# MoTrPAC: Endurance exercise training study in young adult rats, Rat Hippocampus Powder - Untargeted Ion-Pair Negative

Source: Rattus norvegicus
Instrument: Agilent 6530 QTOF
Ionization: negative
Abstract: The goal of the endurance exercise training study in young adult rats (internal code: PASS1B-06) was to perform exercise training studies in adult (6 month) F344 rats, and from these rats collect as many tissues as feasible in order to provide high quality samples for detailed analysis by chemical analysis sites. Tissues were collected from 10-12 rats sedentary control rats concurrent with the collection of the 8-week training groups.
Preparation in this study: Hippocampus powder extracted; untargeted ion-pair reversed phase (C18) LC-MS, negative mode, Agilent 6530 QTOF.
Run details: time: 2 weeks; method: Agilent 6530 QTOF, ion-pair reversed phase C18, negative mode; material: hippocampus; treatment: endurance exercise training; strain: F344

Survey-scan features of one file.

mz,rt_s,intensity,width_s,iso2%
491.324,996,1.1e3,15,-
794.584,997,1.7e3,15,-
870.564,997,1.2e3,23,-
572.312,998,1.1e3,15,-
513.993,999,9.5e2,33,-
867.588,1000,1.2e3,10,-
957.546,1000,1.1e3,30,-
965.501,1000,1.0e3,24,-
821.035,1000,1.0e3,55,-
929.112,1001,1.0e3,55,-
1077.497,1001,1.0e3,27,-
1039.231,1001,9.4e2,21,-
741.651,1002,1.8e3,11,-
880.519,1002,1.7e3,42,-
494.329,1002,1.5e3,24,-
850.533,1002,1.5e3,38,-
556.981,1002,1.2e3,46,-
833.534,1002,1.1e3,28,-
761.800,1002,9.7e2,5,-
983.994,1003,4.2e3,139,-
891.537,1003,1.9e3,30,-
908.538,1003,1.7e3,25,-
836.516,1003,1.2e3,30,-
417.323,1004,3.9e3,6,-
933.542,1004,1.7e3,27,-
935.549,1004,1.2e3,18,-
1133.464,1004,1.1e3,11,-
63.993,1004,9.6e2,11,-
812.506,1004,9.3e2,67,-
544.282,1005,2.0e3,66,-
991.522,1005,1.4e3,29,55
832.541,1005,1.2e3,23,-
1005.005,1005,1.1e3,13,-
870.579,1006,1.5e3,6,-
835.519,1006,1.3e3,7,-
934.528,1006,1.2e3,57,-
846.544,1006,1.1e3,13,-
892.539,1006,1.1e3,37,-
1083.725,1006,1.0e3,8,-
878.559,1007,1.8e3,29,-
